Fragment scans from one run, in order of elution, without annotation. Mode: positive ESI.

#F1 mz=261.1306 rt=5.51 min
strong (>30%): 259.280 105.031 231.133 123.008 143.107 125.096 151.144 159.132 162.095 197.132 135.081 155.114 188.068 258.288 207.137 227.058 259.118 245.196

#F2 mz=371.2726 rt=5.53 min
strong (>30%): 171.102 189.111 125.096 227.127 127.111
medium (5-30%): 109.101 107.084 128.112 143.104 211.145 101.062 369.225 190.111 153.095 201.087 228.134 353.263 185.146

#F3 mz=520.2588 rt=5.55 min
strong (>30%): 149.060 293.101 193.085 337.127
medium (5-30%): 163.075 150.063 105.035 295.105 498.504 325.205 294.107 360.269 503.198 319.184 108.038 167.071 380.122 146.105

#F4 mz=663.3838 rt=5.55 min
strong (>30%): 349.195 337.108 661.393 125.097 99.083 249.109 399.226 625.348 643.369 366.134 327.201 139.071
medium (5-30%): 280.135 660.371 660.405 211.136 316.179 111.129

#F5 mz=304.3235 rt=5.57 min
strong (>30%): 212.238 91.052 135.113 219.140 125.063 120.957 269.193 153.090 212.149
medium (5-30%): 171.122 190.945 155.000 163.073 189.163 237.077 125.095

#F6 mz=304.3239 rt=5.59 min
strong (>30%): 212.233 113.060 289.181 217.101 192.092 286.190
medium (5-30%): 151.109 91.053 245.193 123.080 124.120 165.098 182.110 261.108 279.101 294.688 149.102 154.096

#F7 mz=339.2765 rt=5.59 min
strong (>30%): 337.105
medium (5-30%): 163.075 337.228
weak (<5%): 165.123 319.230

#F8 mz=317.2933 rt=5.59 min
strong (>30%): 149.059
medium (5-30%): 105.034 150.063 155.141 141.127 245.223 109.104 263.233 123.117 193.199 281.243 161.133 155.109 297.303 253.253 299.261
weak (<5%): 119.086 144.055

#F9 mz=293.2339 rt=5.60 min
strong (>30%): 277.217 223.132 259.204 151.111
medium (5-30%): 170.115 149.099 179.147 119.089 275.201 276.204 161.129 175.147 189.124 175.116 291.190 163.112 224.131 156.116

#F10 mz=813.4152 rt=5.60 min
strong (>30%): 251.178 811.450 117.070 167.082 143.085 195.117 311.209 366.151 147.087 171.119 95.091 810.396 315.158 109.063 567.341 217.156 583.946 733.336

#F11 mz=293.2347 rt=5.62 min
strong (>30%): 151.112 275.200 177.128
medium (5-30%): 121.099 152.115 187.108 163.147 95.048 139.112 223.132 107.087 149.097 229.193 259.198 131.087 223.088 247.209 251.134

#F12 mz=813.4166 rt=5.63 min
strong (>30%): 251.178 181.102 263.159 119.083 243.037 252.179 179.080 732.342 453.218 811.436 298.203 393.216 121.103 362.205 425.219 579.778 174.139 192.098

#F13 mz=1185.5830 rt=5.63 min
strong (>30%): 1065.449 1125.464 1005.432 885.394 1006.423 946.402 444.258 705.325
medium (5-30%): 195.117 193.101 227.136 563.298 706.331 221.133 765.340 237.164 206.106 825.360

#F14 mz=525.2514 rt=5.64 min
strong (>30%): 199.169 523.315
medium (5-30%): 523.275 469.322 509.311 209.154 489.362 522.322 105.072 211.158 147.124 232.128 313.238 401.271 275.070 222.130 227.168 249.184

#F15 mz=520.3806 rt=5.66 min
strong (>30%): 184.074 163.075 104.107 105.034 125.000 117.091 498.498
medium (5-30%): 503.330 502.327 239.129 207.067 221.116 149.023 323.148 166.063 483.317 265.105 369.130

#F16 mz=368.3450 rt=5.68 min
strong (>30%): 366.138
medium (5-30%): 307.264 308.270 106.087 365.130 91.052 338.167 137.090 242.108 321.094 195.137 349.228 106.051 263.078 289.252 309.267 330.095 351.323

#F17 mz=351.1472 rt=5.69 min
strong (>30%): 251.119 333.218 349.113 234.162 304.183 325.176 331.261 349.250 111.116 161.091 211.133 216.077 217.121 241.197 252.160 257.105 313.301 335.314

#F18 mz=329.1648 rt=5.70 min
strong (>30%): 149.060 119.048
medium (5-30%): 105.033 163.074 106.035 247.206 288.188 326.322 327.337 137.099 164.075 164.095 295.223 155.142 292.208 319.127 103.041 165.070

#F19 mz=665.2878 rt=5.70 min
strong (>30%): 337.104 351.120 352.128
medium (5-30%): 338.109 365.136 662.401 353.126 320.251 321.158 663.337 151.060 479.272 651.469 139.113 245.078 635.752 321.197 663.392

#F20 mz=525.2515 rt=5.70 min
strong (>30%): 489.355 409.292 157.130 131.083 143.108 507.314 166.093 279.200 342.678 365.231 379.250 476.377 522.342 218.004 223.150 282.148 428.217 483.355

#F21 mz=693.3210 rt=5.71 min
strong (>30%): 365.135 351.120 352.125 366.140
medium (5-30%): 175.151 691.361 184.071 690.443 691.461 255.109 149.102 130.081 152.037 552.686 677.394 271.209 463.945 616.219

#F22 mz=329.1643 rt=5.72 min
strong (>30%): 149.059 163.076 105.034
medium (5-30%): 119.049 164.079 329.169 293.210
weak (<5%): 124.994 298.142 323.160 205.074 244.111

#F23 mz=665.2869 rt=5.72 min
strong (>30%): 351.120 337.104
medium (5-30%): 352.123 338.107 663.333 109.101 339.114 663.409 663.457 115.076 365.132 492.260
weak (<5%): 231.051 243.090 293.161 346.184 353.122 149.034

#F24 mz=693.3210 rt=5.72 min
strong (>30%): 365.136 351.121
medium (5-30%): 352.129 366.135 691.382 691.436 224.149 365.197 381.102 165.093 475.302 595.344 163.073 349.186 294.200 481.276 690.459 170.083

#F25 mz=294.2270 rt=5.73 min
strong (>30%): 277.213 292.198 219.205 263.080 275.200 226.139 135.079 181.126
medium (5-30%): 267.083 135.118 150.065 173.091 119.093 131.984 95.087 135.012 169.156 197.012

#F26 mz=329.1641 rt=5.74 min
strong (>30%): 149.060
medium (5-30%): 163.076 105.034 275.200 310.173 293.208 119.047 239.178 327.291 95.087 106.035 149.097 289.692 137.048 192.062 266.869 112.084 190.119

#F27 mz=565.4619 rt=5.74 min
strong (>30%): 294.204
medium (5-30%): 295.207 272.219 563.352 437.241 291.197 149.092 159.139 365.140 511.352 243.167 294.006 377.244 428.205 562.363 343.227 292.200 296.226

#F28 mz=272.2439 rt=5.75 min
strong (>30%): 183.175 90.054 165.165 95.085
medium (5-30%): 123.116 109.102 91.059 184.177 166.162 233.071 97.101 133.104 138.041 153.090 178.062 247.221 124.120 198.194

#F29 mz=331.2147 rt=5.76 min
strong (>30%): 149.060 105.034
medium (5-30%): 150.062 295.198 279.238 292.229 237.104
weak (<5%): 138.134 255.104 119.047 179.146 313.227 168.147 258.114 286.190 235.170 109.103 163.078

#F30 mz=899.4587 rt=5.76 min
strong (>30%): 277.195 819.417 195.123 625.281 157.104 435.247 337.225 207.111 896.446 153.071 304.148 419.215 420.236 505.788 208.125 235.161 554.341 109.101

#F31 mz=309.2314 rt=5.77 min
strong (>30%): 193.122
medium (5-30%): 291.195 123.043 293.211 125.098 290.207 307.235 109.024 129.065 180.082 195.127 273.207 153.024 179.141 225.112 237.971 123.123 156.107

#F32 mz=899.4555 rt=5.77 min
strong (>30%): 277.196 130.075 143.086 339.224 157.105 133.104 539.262 235.152 719.329 770.871 151.075 199.149 221.140 177.135 391.187 228.138 600.327 145.098

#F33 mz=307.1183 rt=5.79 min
strong (>30%): 291.196
medium (5-30%): 165.092 163.074 263.201 292.196 179.113 245.188 171.104 164.075 273.182 166.093 213.236 243.174 205.159 135.084 153.091 109.028 305.157

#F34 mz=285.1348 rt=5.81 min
strong (>30%): 163.076 105.033
medium (5-30%): 164.080 235.209 106.038
weak (<5%): 258.168 137.131

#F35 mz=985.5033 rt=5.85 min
strong (>30%): 625.290 363.240 197.134 205.094 155.086 303.207 207.120 685.323 219.116 565.283 505.249 983.418 135.081 106.076 209.129 865.371 664.340 671.455

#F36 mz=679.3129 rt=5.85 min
strong (>30%): 365.137 337.106
medium (5-30%): 366.141 338.109 367.147
weak (<5%): 107.091 645.439 163.086 663.396

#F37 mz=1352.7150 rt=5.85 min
strong (>30%): 1237.525 998.437 1298.538 615.335 1297.546 285.175 556.311
medium (5-30%): 257.150 317.187 155.090 104.109 555.304 1117.479 159.096 325.195 115.052 131.081 206.107

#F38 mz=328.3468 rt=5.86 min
strong (>30%): 310.309 311.315
medium (5-30%): 149.060 293.211 280.295 151.073 312.318 171.034 285.286 150.055 295.215 125.130 139.968 105.034 218.203 286.288 292.303 293.290

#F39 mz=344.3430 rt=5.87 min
strong (>30%): 163.075 105.034
medium (5-30%): 164.079 106.037 283.263 305.169 330.680 309.071 270.009 320.660 106.929 163.127 324.319 134.043 163.025 227.067 231.051 283.024

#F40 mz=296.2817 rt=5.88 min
strong (>30%): 279.231 153.129
medium (5-30%): 261.221 280.233 243.213 121.101 233.223 149.128 251.233 95.085 125.098 151.146 181.125 107.086 170.117 155.141 219.213 135.116

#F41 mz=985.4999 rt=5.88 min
strong (>30%): 181.100 981.489 117.070 303.210 746.346 197.134 565.280 203.105 141.065 327.215 686.323 157.103 675.296 745.347 982.479 248.155 531.330 573.972

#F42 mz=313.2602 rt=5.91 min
strong (>30%): 149.059 105.034
medium (5-30%): 150.065 279.235 255.226 295.227 243.221 138.127 202.024 107.075 294.142 151.073 106.037 117.066 189.111 106.086 135.118 175.145

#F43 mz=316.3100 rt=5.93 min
strong (>30%): 106.086 149.060 255.230 105.034
medium (5-30%): 314.342 256.239 314.283 150.063 298.272 107.092 256.124 309.155 88.075 95.085 105.058
weak (<5%): 106.037 299.069 104.066

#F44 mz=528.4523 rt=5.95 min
strong (>30%): 511.385
medium (5-30%): 133.087 512.387 221.144 229.214 362.126 273.242 365.138 371.225 309.198 105.033 213.120 325.132 453.313 196.011 211.116 233.077 141.163

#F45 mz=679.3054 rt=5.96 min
strong (>30%): 337.105 365.136
medium (5-30%): 338.108 366.140

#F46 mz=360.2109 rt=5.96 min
strong (>30%): 163.075
medium (5-30%): 105.034 164.079
weak (<5%): 106.037

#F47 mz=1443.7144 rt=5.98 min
strong (>30%): 1323.592 1384.576 1323.543 1383.585 1385.529 1264.534 1438.653 1144.497 1440.672 601.165
medium (5-30%): 145.099 1205.532 550.598 1324.548 268.179 1440.656 313.195 125.094

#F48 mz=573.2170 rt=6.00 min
strong (>30%): 337.105
medium (5-30%): 233.195 261.109 107.087 149.061 275.196 365.135 150.058 121.062 383.249 399.235 555.343 541.325 145.126 552.788 343.109 455.211 530.803

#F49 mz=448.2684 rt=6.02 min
strong (>30%): 163.075 149.060 105.033
medium (5-30%): 121.064 164.079 431.281 195.152 295.081 107.090 133.089 334.087 445.310 243.062 258.999 261.179 171.080 253.136 165.093

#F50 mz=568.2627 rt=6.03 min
strong (>30%): 149.059 341.103 193.086
medium (5-30%): 105.034 385.130 150.063 342.107

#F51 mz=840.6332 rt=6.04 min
strong (>30%): 824.562 145.102 307.200 823.544 498.943 838.446 273.147 838.485 433.235 837.456 121.062 133.090 113.059 163.113 345.234 604.665 121.101 209.118

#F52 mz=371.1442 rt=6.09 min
strong (>30%): 163.075 105.033
medium (5-30%): 106.037 164.079 164.994 309.096 369.116 191.005 311.094
weak (<5%): 210.991 293.030 166.990 369.256 295.048 204.970

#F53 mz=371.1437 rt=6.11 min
strong (>30%): 105.034 163.076
medium (5-30%): 353.266 164.079 309.097 295.031 283.261 106.037 299.038 177.093 369.118 279.032 355.287 277.038
weak (<5%): 236.998 193.014 206.999 354.267

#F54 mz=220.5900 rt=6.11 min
strong (>30%): 105.033 209.065 218.070 163.075
medium (5-30%): 179.002 215.022 160.994 197.012 150.987 212.989 200.060 211.064 208.996 128.033 191.054 215.145 198.023 210.071

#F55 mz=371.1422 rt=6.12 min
strong (>30%): 105.033 163.075
medium (5-30%): 164.076 353.271 368.146 106.036 310.108 309.096 369.136 293.035 369.171 283.267 354.269 104.863 243.170 369.109 192.001 238.020

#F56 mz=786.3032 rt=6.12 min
strong (>30%): 444.097 462.107 163.076 105.034
medium (5-30%): 340.072 444.719 445.101 179.003 365.132 160.990 463.110 278.082 786.304 261.199 233.089 219.106 299.155 91.055

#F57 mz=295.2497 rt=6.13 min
strong (>30%): 277.216
medium (5-30%): 151.112 259.204 278.218 231.211 161.129 152.116 165.129 175.113 179.144 91.055 125.097 149.129 95.049 185.133 107.086 241.194 135.117

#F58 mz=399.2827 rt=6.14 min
strong (>30%): 299.161 199.071 163.074
medium (5-30%): 105.034 98.985 143.009 200.077 300.160 243.096 301.165 271.153 397.202 123.114 201.033
weak (<5%): 297.290 381.269 104.897 225.088

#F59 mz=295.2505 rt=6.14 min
strong (>30%): 277.215 151.112
medium (5-30%): 249.222 278.219 133.100 175.150 152.114 194.134 163.150 109.099 135.115 242.202 153.092 149.131 231.212 241.194 293.041 185.131

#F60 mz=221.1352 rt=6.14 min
strong (>30%): 105.034 163.075
medium (5-30%): 215.020 164.077 197.011 106.038 160.993 198.015 116.995 219.029 201.008 212.978 218.074 179.002

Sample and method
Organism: Homo sapiens
Instrument: maXis
Preparation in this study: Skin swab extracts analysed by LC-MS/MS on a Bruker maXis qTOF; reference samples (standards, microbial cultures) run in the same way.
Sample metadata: material: skin swab
Data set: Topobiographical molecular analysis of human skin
